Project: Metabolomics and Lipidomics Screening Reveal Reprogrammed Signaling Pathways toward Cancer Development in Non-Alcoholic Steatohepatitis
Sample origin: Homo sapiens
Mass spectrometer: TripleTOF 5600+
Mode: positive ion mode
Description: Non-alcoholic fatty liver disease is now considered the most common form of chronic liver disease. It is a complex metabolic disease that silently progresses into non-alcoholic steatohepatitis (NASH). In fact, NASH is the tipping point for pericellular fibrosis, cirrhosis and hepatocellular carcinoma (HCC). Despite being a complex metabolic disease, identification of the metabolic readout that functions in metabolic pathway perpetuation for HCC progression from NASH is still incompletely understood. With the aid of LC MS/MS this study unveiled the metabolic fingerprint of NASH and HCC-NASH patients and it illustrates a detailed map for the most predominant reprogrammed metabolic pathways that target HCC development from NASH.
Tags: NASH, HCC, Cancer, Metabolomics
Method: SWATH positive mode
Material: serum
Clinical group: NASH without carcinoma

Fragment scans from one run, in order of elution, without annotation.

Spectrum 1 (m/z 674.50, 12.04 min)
341.017 796
355.066 773
429.084 872
430.091 536
657.240 999
657.355 725
663.440 614
667.307 924
668.294 506
671.293 507

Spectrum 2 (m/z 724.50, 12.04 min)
112.895 686
558.478 503
701.378 638
704.582 565
705.346 567
710.383 568
711.352 892
713.390 999
714.402 640
718.434 863

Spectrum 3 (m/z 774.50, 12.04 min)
731.701 314
755.383 622
757.440 664
758.217 999
759.215 522
760.223 684
761.189 302
763.441 280
769.421 442
771.386 684

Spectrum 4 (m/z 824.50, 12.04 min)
112.897 937
642.510 495
801.468 717
807.425 714
808.507 917
809.440 999
809.501 641
810.471 636
815.422 719
815.965 843

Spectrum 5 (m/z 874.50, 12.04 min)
217.120 999
460.251 420
547.284 459
548.295 276
618.322 635
705.361 658
806.402 482
853.469 292
854.501 237
861.445 270

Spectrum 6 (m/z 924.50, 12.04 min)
903.696 555
904.184 498
905.467 480
913.429 999
914.973 501
915.212 537
915.705 459
919.419 442
920.222 423
921.514 386

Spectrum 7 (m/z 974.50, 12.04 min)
944.430 999
951.165 944
954.759 840
961.497 949
962.481 957
963.526 844
964.566 958
966.768 952
968.943 847
972.115 801

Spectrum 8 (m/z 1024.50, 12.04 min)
990.386 460
1007.684 755
1008.176 465
1008.507 703
1011.095 523
1017.491 999
1018.221 817
1018.507 467
1019.532 619
1020.460 468

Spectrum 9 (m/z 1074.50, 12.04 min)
1051.602 506
1056.326 601
1058.114 599
1061.537 510
1066.598 491
1067.072 883
1067.488 656
1068.442 999
1070.504 513
1072.477 650

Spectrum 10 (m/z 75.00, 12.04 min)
53.002 138
53.039 38
59.051 999
61.010 36
61.027 53
61.045 65
65.038 49
67.060 49
69.045 57
72.045 51

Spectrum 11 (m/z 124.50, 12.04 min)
58.065 463
59.049 357
59.072 139
65.038 112
72.080 106
73.064 111
114.089 112
118.085 999
121.032 165
122.095 110

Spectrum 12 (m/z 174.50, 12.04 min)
84.958 291
93.065 408
117.066 309
123.042 304
135.046 619
149.023 999
157.104 294
161.093 298
163.036 616
170.094 399

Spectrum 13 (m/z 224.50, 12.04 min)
93.072 199
149.024 873
159.066 342
165.059 281
177.053 256
205.160 999
206.159 289
217.107 219
219.175 285
220.181 221

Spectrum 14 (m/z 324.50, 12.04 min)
112.897 977
114.893 839
153.077 635
183.117 628
241.095 607
255.117 895
283.109 999
301.154 594
311.233 878
315.143 883

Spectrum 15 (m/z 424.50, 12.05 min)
112.895 89
221.082 78
355.265 113
391.176 92
402.295 70
403.165 65
409.197 999
410.197 449
411.199 231
415.261 104

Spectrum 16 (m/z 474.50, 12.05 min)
323.233 259
341.017 295
351.228 258
429.081 360
444.283 195
445.119 519
446.289 328
462.281 999
463.286 338
464.287 324

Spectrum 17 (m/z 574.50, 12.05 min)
112.896 399
357.286 392
519.185 402
553.186 999
558.215 559
565.230 537
566.218 606
569.152 891
569.265 683
571.163 775

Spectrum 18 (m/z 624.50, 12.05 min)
221.082 264
355.066 672
356.077 240
609.291 160
610.184 999
611.188 486
612.179 576
613.183 207
613.320 154
619.181 185

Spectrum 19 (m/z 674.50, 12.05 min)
429.081 904
430.085 808
655.315 663
657.244 477
657.335 999
658.225 379
659.292 473
659.423 426
669.377 551
672.469 334

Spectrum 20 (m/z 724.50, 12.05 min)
569.138 516
703.571 546
704.576 773
705.585 639
707.420 895
711.353 999
713.408 875
714.389 939
716.335 515
719.376 516

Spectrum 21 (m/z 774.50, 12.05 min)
731.694 664
750.484 642
752.475 527
757.433 999
758.214 646
759.222 765
760.570 647
761.393 826
762.500 532
771.422 535

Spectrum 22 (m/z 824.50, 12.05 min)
522.505 341
801.447 426
802.425 354
805.381 495
809.962 974
810.452 425
815.441 999
815.959 858
816.423 642
820.454 431

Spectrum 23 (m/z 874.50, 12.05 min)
217.118 999
547.293 317
618.319 470
705.342 600
806.389 548
853.440 373
868.557 339
869.467 312
869.576 325
872.458 304

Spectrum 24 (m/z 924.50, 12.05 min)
908.296 618
911.463 647
911.580 856
914.557 646
914.703 999
914.951 812
915.217 647
915.473 942
917.727 729
921.459 677

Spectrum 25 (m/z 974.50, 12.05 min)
915.239 585
955.580 603
956.430 636
959.449 999
961.495 737
964.110 606
967.088 537
968.503 669
970.865 841
972.185 603

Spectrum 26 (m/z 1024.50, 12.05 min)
956.167 617
998.989 946
1004.442 598
1010.565 919
1013.483 597
1014.650 636
1016.194 999
1017.540 637
1018.512 717
1020.488 641

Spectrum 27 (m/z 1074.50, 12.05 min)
1052.516 683
1053.937 619
1056.582 562
1058.429 811
1058.815 620
1060.415 999
1064.594 689
1065.844 687
1066.316 873
1069.178 561

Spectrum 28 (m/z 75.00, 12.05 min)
50.014 58
53.002 251
57.060 52
59.050 999
60.051 110
60.082 96
61.034 162
69.048 126
70.063 69
72.045 46

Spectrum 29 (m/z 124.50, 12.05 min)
58.065 547
59.049 457
59.071 251
65.038 220
77.036 131
107.069 147
109.008 224
118.085 999
121.030 186
122.096 151

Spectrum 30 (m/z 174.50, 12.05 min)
84.959 494
105.069 541
112.896 434
115.057 390
135.044 502
142.992 489
149.023 999
158.092 429
163.041 404
170.099 472

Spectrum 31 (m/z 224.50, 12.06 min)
149.025 676
159.065 366
161.098 237
165.054 251
177.054 287
203.057 278
205.160 999
217.109 279
219.176 331
220.182 508

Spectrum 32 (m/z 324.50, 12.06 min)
112.893 898
114.890 441
241.093 999
255.114 569
283.106 557
307.172 600
315.134 707
317.114 489
318.161 633
321.138 489

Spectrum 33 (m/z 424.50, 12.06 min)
112.895 158
133.085 167
227.109 199
335.227 110
355.263 187
373.277 133
409.196 999
410.200 333
411.207 201
415.234 114

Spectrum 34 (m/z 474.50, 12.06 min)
171.118 367
299.202 332
323.242 301
341.018 469
429.094 296
444.284 364
445.116 467
446.286 639
462.284 999
463.281 297

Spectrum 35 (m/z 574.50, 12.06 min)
551.257 310
552.240 358
553.181 639
557.402 294
558.376 294
559.309 297
565.219 363
569.154 999
569.267 347
572.257 300

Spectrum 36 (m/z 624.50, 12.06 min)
221.081 177
281.051 148
355.066 793
356.071 275
357.063 150
609.313 154
610.179 999
611.183 673
612.175 492
614.192 165

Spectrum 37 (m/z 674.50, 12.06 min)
221.084 206
341.023 359
429.087 999
430.093 253
470.560 252
657.329 439
661.263 226
663.418 255
668.345 199
669.353 301

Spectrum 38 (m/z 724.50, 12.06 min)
184.076 518
569.169 474
701.388 555
703.575 674
704.586 650
709.438 481
711.360 531
713.409 999
714.399 627
718.285 439

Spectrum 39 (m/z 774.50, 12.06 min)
731.692 893
732.696 648
751.441 449
756.364 585
757.429 861
758.216 613
759.230 682
760.234 999
767.292 544
771.383 502

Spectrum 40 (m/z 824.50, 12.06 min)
777.692 394
801.455 858
803.396 441
805.471 455
807.454 344
809.460 461
815.449 653
815.953 999
816.472 327
818.486 421

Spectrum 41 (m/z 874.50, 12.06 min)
217.119 999
618.325 335
705.352 536
774.396 237
806.409 399
807.405 191
818.435 201
853.453 509
860.495 261
866.093 207

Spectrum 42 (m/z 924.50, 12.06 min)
706.400 585
901.951 859
902.438 999
903.096 640
903.466 693
904.477 725
904.946 607
905.477 662
909.421 664
915.460 642

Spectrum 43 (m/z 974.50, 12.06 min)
953.088 597
956.124 904
957.464 734
959.522 800
961.375 999
961.438 535
965.462 734
966.452 541
966.595 606
967.515 805

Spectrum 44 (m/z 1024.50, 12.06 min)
1003.145 597
1007.511 317
1008.186 442
1010.298 282
1010.480 352
1014.495 282
1020.536 517
1021.202 999
1021.394 320
1021.553 283

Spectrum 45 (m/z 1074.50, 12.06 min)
1052.662 608
1054.562 611
1054.759 684
1058.758 768
1060.678 920
1062.523 763
1066.574 999
1066.838 687
1070.211 566
1072.067 641

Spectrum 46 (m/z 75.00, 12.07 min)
52.026 35
53.002 66
59.050 999
60.052 77
61.040 47
65.041 59
69.045 101
70.066 56
72.045 51
72.081 51

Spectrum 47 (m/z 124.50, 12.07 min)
58.065 615
59.049 532
59.072 142
65.037 214
73.063 154
91.054 151
114.091 184
118.086 999
119.089 180
121.028 190

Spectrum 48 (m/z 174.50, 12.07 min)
84.961 316
107.086 462
117.067 514
120.080 433
130.065 389
133.063 393
135.045 611
149.023 999
162.121 553
171.114 344

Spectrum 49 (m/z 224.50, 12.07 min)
91.054 283
129.070 288
149.024 871
159.068 377
177.056 337
205.161 999
208.171 571
214.092 319
219.173 285
220.184 437

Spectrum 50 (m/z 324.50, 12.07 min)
112.894 569
133.092 502
255.114 575
283.105 999
308.195 380
315.133 919
315.243 385
317.121 388
317.220 460
321.131 419

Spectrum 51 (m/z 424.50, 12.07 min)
227.109 508
241.199 103
323.130 107
401.224 107
405.156 211
409.201 999
410.203 289
411.197 131
414.279 105
415.288 148

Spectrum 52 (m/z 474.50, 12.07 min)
171.118 503
253.199 248
299.202 514
323.239 233
341.021 430
429.091 318
445.116 461
446.297 250
462.289 999
463.293 313

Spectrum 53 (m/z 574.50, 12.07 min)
393.125 186
551.235 220
553.181 377
554.177 228
555.279 260
556.325 236
567.250 239
569.154 999
570.147 320
571.148 208

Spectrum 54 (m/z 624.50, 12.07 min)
221.084 216
281.052 205
355.071 711
356.065 270
357.066 184
604.344 244
610.177 999
611.190 650
612.198 365
613.178 186

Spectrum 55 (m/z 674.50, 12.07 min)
341.017 609
429.085 745
430.099 659
657.230 999
658.310 508
664.411 561
669.393 645
670.407 490
671.362 591
672.389 513

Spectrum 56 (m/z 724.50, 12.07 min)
569.151 964
701.377 896
703.580 645
704.415 538
705.361 641
708.403 999
709.382 500
711.377 685
714.420 900
715.339 542

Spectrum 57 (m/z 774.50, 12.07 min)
336.683 143
731.684 999
752.479 133
757.336 134
757.428 174
758.229 411
761.369 135
761.437 195
766.426 175
771.387 217

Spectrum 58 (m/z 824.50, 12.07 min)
470.571 500
777.686 999
801.466 605
802.415 678
802.493 774
805.336 656
809.450 461
809.945 534
811.402 677
815.440 731

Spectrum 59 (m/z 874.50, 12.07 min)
217.117 999
460.240 214
547.281 272
618.320 413
705.356 531
738.863 203
806.395 723
853.468 314
860.454 243
871.967 326

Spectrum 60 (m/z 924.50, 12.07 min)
217.119 542
902.435 406
903.088 579
903.434 506
907.868 425
909.723 579
910.582 448
911.480 485
917.530 582
920.509 999

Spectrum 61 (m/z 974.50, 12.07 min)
752.328 696
951.665 964
951.936 779
952.859 998
956.196 824
961.411 828
964.164 717
965.536 894
966.329 714
966.420 999

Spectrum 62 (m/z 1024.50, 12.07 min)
820.830 583
1006.515 823
1009.534 702
1010.506 618
1011.643 761
1017.635 587
1018.293 588
1018.509 999
1021.811 824
1022.167 948

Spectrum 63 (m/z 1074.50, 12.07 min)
1051.332 849
1053.264 735
1055.534 999
1056.588 794
1056.802 950
1057.508 898
1063.495 901
1065.011 769
1066.579 690
1070.180 825

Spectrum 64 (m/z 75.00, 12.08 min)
53.002 126
58.029 66
58.070 59
58.871 44
59.049 999
61.034 145
69.043 109
70.064 93

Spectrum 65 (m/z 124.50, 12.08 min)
55.053 100
58.064 383
59.049 300
59.072 212
72.081 126
107.060 153
109.006 109
114.097 135
118.085 999
121.028 257

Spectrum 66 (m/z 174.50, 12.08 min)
84.959 754
107.048 583
112.895 560
114.894 606
115.053 648
131.082 713
135.045 658
149.025 999
163.038 819
165.087 601

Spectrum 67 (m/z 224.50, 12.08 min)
149.023 419
159.063 240
163.148 168
177.128 138
180.173 382
181.162 167
205.159 364
208.169 999
209.168 300
220.181 184

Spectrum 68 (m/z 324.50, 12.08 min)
112.893 768
114.890 381
241.093 644
255.111 599
283.107 962
314.237 437
315.134 999
317.109 385
317.199 439
321.131 390

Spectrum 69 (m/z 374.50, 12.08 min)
149.024 999
267.002 421
335.223 960
341.098 512
355.073 697
355.264 809
356.267 547
357.206 488
365.163 554
369.145 482

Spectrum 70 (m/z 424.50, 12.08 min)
227.107 578
228.108 91
353.252 86
355.266 105
403.149 95
407.183 105
408.235 86
409.202 999
410.207 414
411.205 148

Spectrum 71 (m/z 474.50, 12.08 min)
147.067 307
171.116 832
253.198 319
299.200 681
341.017 999
429.087 536
445.124 528
446.286 414
462.283 763
463.287 396

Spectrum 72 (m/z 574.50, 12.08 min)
553.167 353
554.173 276
555.249 221
556.323 264
559.256 377
560.237 344
565.246 335
567.246 222
569.156 999
571.165 290

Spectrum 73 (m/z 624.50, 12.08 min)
221.084 180
267.004 151
355.071 867
356.070 156
603.361 156
609.373 164
610.190 999
611.178 708
612.184 462
613.185 283

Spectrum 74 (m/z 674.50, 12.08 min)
341.024 574
429.087 656
431.086 428
653.349 587
657.252 999
659.265 650
660.391 567
665.441 654
670.325 614
672.391 450

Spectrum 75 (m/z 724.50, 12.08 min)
184.072 664
470.576 572
569.165 987
702.318 594
703.586 664
706.409 999
708.365 802
711.357 973
713.415 568
715.331 533

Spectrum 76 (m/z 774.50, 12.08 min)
281.051 220
731.686 999
751.487 300
755.412 280
756.847 315
757.436 385
758.209 269
758.430 316
760.231 396
761.441 232

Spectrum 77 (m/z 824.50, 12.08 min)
569.156 510
731.676 435
777.693 541
801.451 814
802.460 678
804.471 603
809.445 666
811.393 530
813.398 455
822.511 999

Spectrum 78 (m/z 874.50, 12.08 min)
217.118 999
619.333 249
705.357 242
706.348 225
806.406 594
807.398 276
859.414 265
866.504 249
867.450 294
868.594 293

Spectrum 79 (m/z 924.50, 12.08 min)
901.555 810
902.417 999
909.683 523
911.455 753
913.426 588
913.484 771
914.603 638
916.434 594
921.478 706
922.011 571

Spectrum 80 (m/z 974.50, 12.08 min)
569.153 680
657.267 637
914.170 919
951.849 963
955.497 626
957.378 847
957.457 880
962.472 682
965.487 999
967.520 625

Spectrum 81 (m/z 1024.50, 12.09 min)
657.234 560
1004.528 441
1006.542 444
1008.523 607
1009.057 607
1010.214 810
1015.852 503
1017.260 444
1019.283 999
1020.518 587

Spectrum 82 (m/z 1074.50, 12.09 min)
1052.379 761
1056.315 578
1061.557 575
1062.485 632
1063.114 683
1063.545 710
1066.042 628
1067.667 999
1069.843 555
1071.808 682

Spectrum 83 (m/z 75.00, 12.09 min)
53.000 119
53.038 55
58.031 48
59.049 999
60.048 91
61.024 43
61.039 101
69.043 90
72.079 52
73.061 127

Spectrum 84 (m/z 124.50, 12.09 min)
58.066 553
59.050 531
59.073 168
65.039 320
78.038 135
81.070 170
109.010 144
118.086 999
121.030 240
122.093 192

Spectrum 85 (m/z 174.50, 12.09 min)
83.051 394
84.957 356
130.066 599
135.041 544
135.097 366
142.990 362
149.022 999
153.074 489
158.153 380
163.036 656

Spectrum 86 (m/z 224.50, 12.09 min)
81.068 135
149.022 324
163.147 313
173.133 136
180.174 568
181.161 211
198.182 134
205.157 277
208.168 999
209.168 287

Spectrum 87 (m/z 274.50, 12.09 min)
121.027 55
149.021 999
150.024 130
205.085 46
266.173 120

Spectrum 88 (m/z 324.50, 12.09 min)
112.896 672
114.893 565
171.123 514
283.104 999
295.229 450
301.220 481
303.085 413
312.188 629
315.126 935
319.177 354

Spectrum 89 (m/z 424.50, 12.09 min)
185.117 78
221.090 76
227.108 739
228.110 160
355.267 102
356.267 81
403.142 134
409.198 999
410.209 200
411.207 97

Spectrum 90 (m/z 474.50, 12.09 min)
171.115 897
253.195 601
299.197 821
341.012 657
429.090 318
445.115 616
446.289 608
462.283 999
463.282 435
464.273 324

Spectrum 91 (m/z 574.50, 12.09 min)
553.182 313
554.260 414
555.304 140
560.259 259
561.266 141
563.288 276
565.243 371
569.160 999
571.156 303
572.231 142

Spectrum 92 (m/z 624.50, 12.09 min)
267.002 162
281.056 194
355.073 680
356.075 272
357.077 149
610.186 999
611.192 512
612.187 403
613.183 165
614.185 180

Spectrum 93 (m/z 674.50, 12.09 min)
341.017 653
355.068 389
429.086 999
430.097 661
431.079 500
657.360 440
659.333 530
661.265 351
663.399 664
669.380 469

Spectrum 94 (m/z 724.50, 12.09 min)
184.073 609
569.161 967
701.371 735
702.378 561
703.373 704
706.375 619
713.344 797
713.412 999
715.390 514
717.481 511

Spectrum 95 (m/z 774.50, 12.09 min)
503.097 195
731.693 999
752.511 194
757.432 436
758.224 305
759.228 393
761.406 186
762.441 174
764.497 165
770.373 197

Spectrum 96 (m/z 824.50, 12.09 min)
569.164 577
777.691 999
801.455 793
802.443 661
802.610 441
809.444 707
810.453 555
815.454 757
815.949 533
821.961 736

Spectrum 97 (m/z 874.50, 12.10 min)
217.119 999
547.283 321
618.329 396
705.350 324
738.883 230
806.388 198
853.468 233
859.472 239
863.458 198
866.444 184

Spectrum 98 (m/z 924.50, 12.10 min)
902.431 903
903.075 810
905.473 771
910.376 658
914.716 576
914.979 553
915.199 576
915.442 999
920.936 662
922.000 706

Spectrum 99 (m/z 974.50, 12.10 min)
952.029 661
952.460 860
954.698 596
955.666 832
957.475 601
959.022 598
960.264 598
962.143 699
964.163 799
965.742 999

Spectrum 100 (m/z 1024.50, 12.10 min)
1001.260 422
1005.493 494
1005.676 480
1006.601 495
1010.495 461
1011.493 533
1017.146 355
1017.555 355
1019.535 999
1022.587 358

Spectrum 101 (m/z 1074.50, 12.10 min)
1052.818 489
1053.528 506
1056.570 490
1061.043 506
1062.552 600
1063.582 583
1065.578 999
1066.558 473
1069.511 658
1070.842 545

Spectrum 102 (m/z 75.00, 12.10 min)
51.023 30
53.001 82
56.049 37
59.049 999
60.054 34
60.080 44
61.032 182
69.045 229

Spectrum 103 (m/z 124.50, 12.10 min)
58.065 473
59.051 255
59.074 100
65.039 171
84.043 101
107.081 233
116.066 105
118.088 999
119.090 242
121.029 279

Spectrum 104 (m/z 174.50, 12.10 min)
67.053 460
91.051 460
103.053 472
105.070 525
129.067 746
133.063 537
135.045 780
149.021 999
150.026 434
163.035 573

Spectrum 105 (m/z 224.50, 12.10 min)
55.054 126
69.069 116
83.085 150
149.022 208
163.148 329
180.174 542
181.161 262
198.183 171
208.169 999
209.162 300

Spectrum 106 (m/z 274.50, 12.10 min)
112.895 30
121.030 31
149.024 999
150.027 106
205.086 97
259.119 42
265.152 37
265.215 44
266.173 312
267.178 60

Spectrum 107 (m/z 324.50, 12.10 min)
112.894 607
199.167 591
255.122 741
283.105 999
311.140 415
313.139 555
315.137 613
317.130 576
318.127 420
321.138 520

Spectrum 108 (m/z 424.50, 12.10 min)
112.896 100
114.892 97
227.106 999
228.108 173
262.760 119
355.263 146
409.199 881
410.204 195
411.200 130
414.244 111

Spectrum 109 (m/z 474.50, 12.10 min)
171.118 779
226.181 313
253.195 720
299.201 833
341.020 700
429.086 449
445.126 550
446.293 445
457.228 382
462.285 999

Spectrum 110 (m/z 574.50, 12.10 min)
393.127 330
551.346 458
553.193 809
554.188 361
565.233 306
567.302 292
569.157 999
570.170 426
571.146 661
571.292 571

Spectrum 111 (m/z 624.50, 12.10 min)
221.085 173
355.071 808
356.073 234
357.069 289
569.165 219
570.152 156
610.180 999
611.187 708
612.189 576
621.335 174

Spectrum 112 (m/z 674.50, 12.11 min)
341.020 561
342.012 387
355.073 434
429.085 999
652.295 425
654.396 454
657.242 618
657.351 588
660.389 404
672.404 593

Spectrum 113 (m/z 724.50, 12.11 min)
184.073 376
472.547 518
569.150 374
701.360 999
705.361 368
708.433 465
711.352 832
712.351 441
713.363 443
714.397 590

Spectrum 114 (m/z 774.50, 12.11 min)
731.690 999
755.420 158
757.446 149
758.220 367
759.224 284
759.377 175
760.216 217
766.414 234
771.393 167
772.384 150

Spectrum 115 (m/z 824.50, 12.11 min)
731.689 379
777.703 679
801.430 868
806.422 579
809.467 999
815.440 710
816.469 510
820.434 347
821.459 328
822.509 440

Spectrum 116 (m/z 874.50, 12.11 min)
217.119 999
547.281 357
618.311 355
619.330 255
705.351 440
706.354 308
739.380 225
806.408 434
860.430 262
862.423 342

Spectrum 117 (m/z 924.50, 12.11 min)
766.334 574
900.932 651
904.474 627
907.447 577
912.449 786
913.906 993
914.238 737
915.465 999
916.703 889
917.422 660

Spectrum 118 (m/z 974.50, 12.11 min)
569.154 445
900.221 743
952.995 604
953.398 782
955.581 681
959.478 999
962.150 422
971.364 421
972.094 685
972.642 821
